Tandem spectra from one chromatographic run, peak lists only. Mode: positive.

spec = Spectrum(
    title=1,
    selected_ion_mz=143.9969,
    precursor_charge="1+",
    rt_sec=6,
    mz=[125.964, 122.019, 121.967, 120.981, 120.024, 102.970, 102.948, 97.008, 84.960, 83.930],
    rel=[412, 2382, 436, 443, 2203, 1453, 637, 654, 10000, 487]
)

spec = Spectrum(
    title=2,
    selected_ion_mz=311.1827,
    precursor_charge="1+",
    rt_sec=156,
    mz=[311.184, 293.171, 191.819, 129.103, 120.081, 86.097, 84.081, 70.065, 57.010],
    rel=[10000, 944, 539, 676, 1016, 651, 1073, 1106, 407]
)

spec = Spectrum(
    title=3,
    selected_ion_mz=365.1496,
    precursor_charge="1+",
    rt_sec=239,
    mz=[342.134, 342.096, 324.124, 319.118, 301.106, 231.029],
    rel=[2856, 573, 1296, 10000, 4104, 881]
)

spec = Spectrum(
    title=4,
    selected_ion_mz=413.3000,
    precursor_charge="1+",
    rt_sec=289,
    mz=[413.304, 377.285, 199.150, 161.132, 159.117, 147.117, 109.101, 95.086, 93.070, 81.070],
    rel=[10000, 2744, 2001, 1985, 2284, 3059, 2446, 2986, 2386, 2076]
)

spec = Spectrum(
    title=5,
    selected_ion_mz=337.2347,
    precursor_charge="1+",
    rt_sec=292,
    mz=[337.232, 329.735, 319.223, 161.004, 98.036],
    rel=[10000, 606, 2571, 512, 544]
)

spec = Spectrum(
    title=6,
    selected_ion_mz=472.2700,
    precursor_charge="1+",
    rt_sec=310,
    mz=[450.260, 449.258, 431.247, 413.235, 346.186, 277.771, 80.948],
    rel=[728, 10000, 7290, 2659, 525, 427, 3772]
)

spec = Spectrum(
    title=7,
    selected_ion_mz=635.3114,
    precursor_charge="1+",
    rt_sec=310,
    mz=[510.227, 385.143, 367.154, 358.986, 349.144, 347.129, 331.136, 224.059],
    rel=[1230, 540, 2360, 412, 10000, 558, 1385, 1826]
)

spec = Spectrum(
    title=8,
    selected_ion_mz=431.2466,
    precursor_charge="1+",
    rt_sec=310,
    mz=[413.306, 413.234, 348.022, 159.117, 145.102, 121.101, 95.085, 67.055],
    rel=[7274, 10000, 4553, 6833, 6274, 4681, 5274, 5172]
)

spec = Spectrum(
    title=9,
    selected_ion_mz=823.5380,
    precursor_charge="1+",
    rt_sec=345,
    mz=[467.269, 450.261, 449.257, 432.251, 431.247, 413.236, 395.227],
    rel=[1053, 1394, 10000, 965, 6050, 4019, 403]
)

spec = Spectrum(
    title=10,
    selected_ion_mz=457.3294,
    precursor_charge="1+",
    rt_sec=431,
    mz=[457.329, 165.089, 150.075, 84.966],
    rel=[10000, 2469, 509, 540]
)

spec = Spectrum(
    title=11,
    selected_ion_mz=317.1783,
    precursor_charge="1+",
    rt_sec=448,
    mz=[317.177, 309.835, 171.075, 68.902],
    rel=[10000, 622, 689, 522]
)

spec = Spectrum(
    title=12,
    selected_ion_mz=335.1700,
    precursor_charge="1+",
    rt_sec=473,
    mz=[335.166, 333.150, 331.135, 329.118, 283.114, 255.067, 237.057, 90.948, 72.937, 55.935],
    rel=[10000, 2983, 1080, 207, 414, 237, 294, 394, 428, 297]
)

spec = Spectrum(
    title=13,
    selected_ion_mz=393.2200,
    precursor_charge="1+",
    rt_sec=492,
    mz=[347.188, 330.181, 329.177, 327.162, 311.165, 309.150, 307.135],
    rel=[4138, 1052, 10000, 1578, 2559, 3110, 2051]
)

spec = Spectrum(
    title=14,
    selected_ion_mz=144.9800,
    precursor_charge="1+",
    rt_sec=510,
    mz=[121.966, 103.956, 62.929],
    rel=[10000, 1266, 2056]
)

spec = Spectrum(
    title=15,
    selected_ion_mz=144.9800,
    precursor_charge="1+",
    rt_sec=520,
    mz=[121.966, 103.956, 62.929],
    rel=[10000, 1388, 2094]
)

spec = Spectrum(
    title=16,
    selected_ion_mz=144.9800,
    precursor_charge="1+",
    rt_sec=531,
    mz=[121.966, 103.956, 62.929],
    rel=[10000, 1379, 2036]
)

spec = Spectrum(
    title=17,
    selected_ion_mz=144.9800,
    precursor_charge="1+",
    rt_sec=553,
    mz=[121.966, 103.955, 62.929],
    rel=[10000, 1388, 1753]
)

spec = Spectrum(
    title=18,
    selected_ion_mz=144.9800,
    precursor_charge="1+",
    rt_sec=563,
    mz=[121.966, 103.955, 62.929],
    rel=[10000, 1417, 2068]
)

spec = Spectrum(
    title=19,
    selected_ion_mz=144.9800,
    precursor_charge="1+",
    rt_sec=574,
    mz=[144.982, 121.966, 103.955, 62.929],
    rel=[453, 10000, 1396, 1946]
)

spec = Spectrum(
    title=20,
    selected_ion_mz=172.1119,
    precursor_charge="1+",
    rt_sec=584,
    mz=[172.112, 116.972, 89.071, 72.045],
    rel=[10000, 1068, 1466, 926]
)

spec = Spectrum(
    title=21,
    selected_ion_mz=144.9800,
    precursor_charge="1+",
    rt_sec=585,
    mz=[144.982, 121.966, 120.965, 103.955, 62.929],
    rel=[417, 10000, 565, 1343, 1995]
)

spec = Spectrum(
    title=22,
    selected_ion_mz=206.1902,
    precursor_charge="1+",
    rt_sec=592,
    mz=[206.190, 184.000, 165.991, 133.975, 115.964],
    rel=[10000, 706, 386, 2367, 6035]
)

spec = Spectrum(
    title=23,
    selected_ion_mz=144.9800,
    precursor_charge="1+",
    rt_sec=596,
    mz=[121.966, 103.955, 62.929],
    rel=[10000, 1355, 1969]
)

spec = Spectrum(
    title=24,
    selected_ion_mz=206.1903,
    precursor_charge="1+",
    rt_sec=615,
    mz=[206.190, 184.001, 182.833, 133.975, 115.964],
    rel=[10000, 754, 216, 1624, 4954]
)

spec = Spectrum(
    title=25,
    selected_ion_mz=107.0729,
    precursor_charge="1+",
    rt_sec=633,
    mz=[107.073, 75.998],
    rel=[10000, 540]
)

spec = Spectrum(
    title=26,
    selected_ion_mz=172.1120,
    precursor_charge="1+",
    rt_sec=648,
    mz=[172.112, 116.972, 89.071, 72.045, 54.041],
    rel=[10000, 532, 692, 573, 266]
)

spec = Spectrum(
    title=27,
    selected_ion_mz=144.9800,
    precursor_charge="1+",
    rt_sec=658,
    mz=[121.966, 103.955, 62.929],
    rel=[10000, 1577, 2003]
)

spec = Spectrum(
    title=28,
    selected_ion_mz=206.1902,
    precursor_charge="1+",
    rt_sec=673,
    mz=[206.190, 184.000, 175.872, 133.975, 115.964, 100.036, 82.875, 71.050],
    rel=[10000, 329, 194, 1059, 4114, 197, 185, 190]
)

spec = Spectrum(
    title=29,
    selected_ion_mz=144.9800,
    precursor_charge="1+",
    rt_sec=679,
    mz=[121.966, 103.955, 62.929],
    rel=[10000, 1154, 2028]
)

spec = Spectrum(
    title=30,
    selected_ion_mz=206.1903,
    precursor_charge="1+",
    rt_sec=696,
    mz=[206.190, 191.034, 184.001, 165.991, 133.975, 116.972, 115.964],
    rel=[10000, 171, 735, 217, 1187, 262, 4202]
)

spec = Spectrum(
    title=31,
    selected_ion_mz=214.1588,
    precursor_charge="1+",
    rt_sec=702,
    mz=[214.159, 69.908],
    rel=[10000, 364]
)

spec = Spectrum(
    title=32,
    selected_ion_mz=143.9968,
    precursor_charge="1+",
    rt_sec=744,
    mz=[122.019, 121.966, 120.981, 120.024, 102.970, 102.948, 97.008, 84.960, 83.930],
    rel=[3635, 921, 527, 3120, 1418, 584, 912, 10000, 420]
)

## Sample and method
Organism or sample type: Rattus norvegicus
Acquired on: Q Exactive
Preparation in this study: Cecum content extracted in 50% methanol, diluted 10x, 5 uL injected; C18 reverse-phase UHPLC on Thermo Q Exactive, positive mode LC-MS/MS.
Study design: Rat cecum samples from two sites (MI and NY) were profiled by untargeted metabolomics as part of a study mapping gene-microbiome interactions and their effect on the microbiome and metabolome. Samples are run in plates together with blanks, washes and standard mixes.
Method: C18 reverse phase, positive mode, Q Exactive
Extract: 50% MeOH
Material: cecum
Setting: site NY
Data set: CMI - SEED - Cecum Metabolomics
